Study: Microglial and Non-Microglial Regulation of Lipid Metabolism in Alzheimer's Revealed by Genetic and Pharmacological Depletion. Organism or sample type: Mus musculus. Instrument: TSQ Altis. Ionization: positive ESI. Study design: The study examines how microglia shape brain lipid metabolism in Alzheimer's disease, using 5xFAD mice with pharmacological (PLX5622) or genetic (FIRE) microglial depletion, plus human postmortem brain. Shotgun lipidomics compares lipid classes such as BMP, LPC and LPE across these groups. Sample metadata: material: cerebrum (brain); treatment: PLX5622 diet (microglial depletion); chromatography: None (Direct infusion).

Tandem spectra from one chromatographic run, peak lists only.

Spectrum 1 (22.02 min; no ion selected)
627.522, 9
637.501, 11
653.117, 9
673.667, 13
691.668, 12
692.520, 100
693.590, 18
712.668, 15
723.000, 9
726.393, 16
750.668, 10
761.585, 9
790.632, 22
804.857, 16
806.603, 35
808.616, 20
816.735, 63
817.722, 21
818.652, 29
819.783, 27
820.786, 26
821.583, 12
832.694, 34
833.880, 16
834.909, 10
835.983, 10
866.251, 9
899.502, 9

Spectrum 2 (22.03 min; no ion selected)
692.587, 95
693.511, 35
694.640, 15
707.671, 13
723.849, 14
724.417, 11
728.333, 15
733.527, 22
734.613, 19
749.641, 17
750.787, 18
788.732, 20
791.715, 16
804.940, 15
806.635, 68
807.792, 19
808.751, 19
809.667, 13
816.685, 100
817.786, 26
818.824, 49
820.875, 22
821.530, 17
822.728, 16
832.799, 44
833.712, 21
834.818, 24
835.795, 11

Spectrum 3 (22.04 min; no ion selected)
627.517, 14
663.917, 11
692.640, 91
693.429, 10
721.835, 11
750.704, 22
778.673, 21
780.334, 21
790.728, 27
792.665, 11
795.813, 22
805.753, 10
806.619, 24
807.700, 16
808.782, 16
809.916, 9
816.803, 100
817.705, 22
818.886, 49
819.803, 23
821.748, 17
830.895, 11
832.617, 39
833.505, 24
834.690, 20
835.889, 15
836.629, 20
846.791, 10

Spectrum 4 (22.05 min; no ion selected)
623.483, 19
657.000, 11
661.252, 16
679.167, 20
692.589, 100
693.779, 56
694.671, 21
704.917, 9
706.453, 22
719.500, 15
724.242, 13
727.750, 15
737.667, 14
749.557, 13
788.778, 17
791.700, 10
803.888, 13
804.883, 26
805.657, 31
806.690, 51
816.813, 59
817.700, 67
818.651, 38
819.691, 29
832.665, 28
833.856, 21
834.768, 44
847.710, 11

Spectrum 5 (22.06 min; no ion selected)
667.585, 10
691.345, 11
692.484, 100
693.568, 43
694.667, 10
708.667, 9
733.252, 12
734.832, 16
749.695, 15
776.838, 13
791.113, 19
791.786, 12
792.477, 11
806.690, 40
807.697, 24
808.562, 25
814.723, 12
816.804, 92
817.755, 20
818.806, 29
819.768, 39
820.723, 17
821.767, 11
822.835, 14
832.761, 18
833.746, 30
834.658, 20
835.802, 19

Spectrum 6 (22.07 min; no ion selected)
605.253, 9
641.254, 9
653.333, 9
692.662, 87
693.503, 25
721.463, 23
749.678, 18
750.558, 43
763.086, 13
773.392, 9
790.651, 16
791.958, 8
795.667, 9
802.668, 15
803.855, 20
804.859, 10
805.721, 9
806.780, 18
814.537, 17
816.749, 100
817.769, 16
818.676, 18
819.590, 19
820.885, 14
822.894, 8
832.839, 31
833.554, 8
834.760, 24

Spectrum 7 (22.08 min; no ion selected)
628.001, 8
675.250, 7
686.957, 10
692.555, 58
693.543, 61
694.834, 11
746.750, 14
773.438, 9
776.855, 13
777.436, 8
778.715, 23
781.008, 17
789.655, 8
806.796, 47
807.941, 9
808.891, 16
816.742, 62
817.734, 73
818.755, 44
819.538, 13
820.742, 15
830.803, 15
831.576, 7
832.691, 100
833.862, 14
834.558, 9
835.774, 19
853.404, 11

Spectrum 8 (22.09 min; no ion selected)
610.333, 8
626.750, 7
636.917, 9
688.336, 6
692.615, 76
693.479, 27
725.585, 10
733.679, 11
746.084, 21
751.722, 15
777.667, 10
789.804, 11
792.417, 15
804.637, 6
806.663, 39
807.846, 7
815.616, 13
816.682, 100
817.725, 40
818.783, 12
819.716, 45
820.507, 13
821.013, 12
821.931, 10
833.754, 12
834.850, 52
835.758, 8
837.304, 15

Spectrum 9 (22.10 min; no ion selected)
657.501, 7
691.708, 18
692.498, 77
693.564, 33
719.251, 9
734.745, 12
735.750, 12
749.663, 9
750.761, 14
773.961, 8
778.664, 10
791.522, 27
792.751, 11
804.565, 7
805.084, 11
805.946, 38
807.754, 21
814.725, 7
816.689, 100
817.788, 46
818.847, 9
819.866, 7
820.900, 7
821.658, 21
832.444, 8
833.738, 12
834.816, 18
835.795, 15

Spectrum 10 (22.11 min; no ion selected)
675.833, 12
691.912, 8
692.517, 46
732.086, 10
734.633, 13
735.681, 12
764.584, 8
775.717, 13
788.666, 14
789.396, 8
790.577, 25
793.906, 11
804.545, 16
805.820, 14
806.643, 39
815.506, 16
816.073, 8
816.754, 100
817.779, 53
818.732, 34
819.799, 22
820.816, 19
821.891, 10
832.810, 14
834.805, 47
835.629, 12
837.917, 13
848.669, 11

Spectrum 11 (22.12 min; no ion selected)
612.000, 8
637.406, 11
691.584, 9
692.294, 36
692.809, 65
693.640, 22
716.917, 11
749.740, 7
751.834, 11
778.839, 27
779.776, 30
791.601, 13
793.750, 7
804.934, 12
806.694, 26
807.749, 28
815.843, 9
816.803, 100
817.735, 49
818.889, 39
819.781, 20
820.669, 22
831.946, 17
832.870, 22
833.795, 25
834.789, 33
835.768, 11
847.001, 9

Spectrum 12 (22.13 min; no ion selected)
691.477, 13
692.533, 100
693.638, 62
706.333, 8
715.417, 11
724.836, 11
741.502, 12
775.741, 9
777.952, 22
788.939, 11
790.787, 17
792.076, 10
795.681, 8
796.503, 9
804.757, 16
805.778, 17
806.675, 67
807.697, 15
809.966, 7
814.754, 17
816.723, 100
817.681, 37
818.892, 22
820.700, 11
832.979, 26
834.901, 25
835.714, 16
879.750, 10
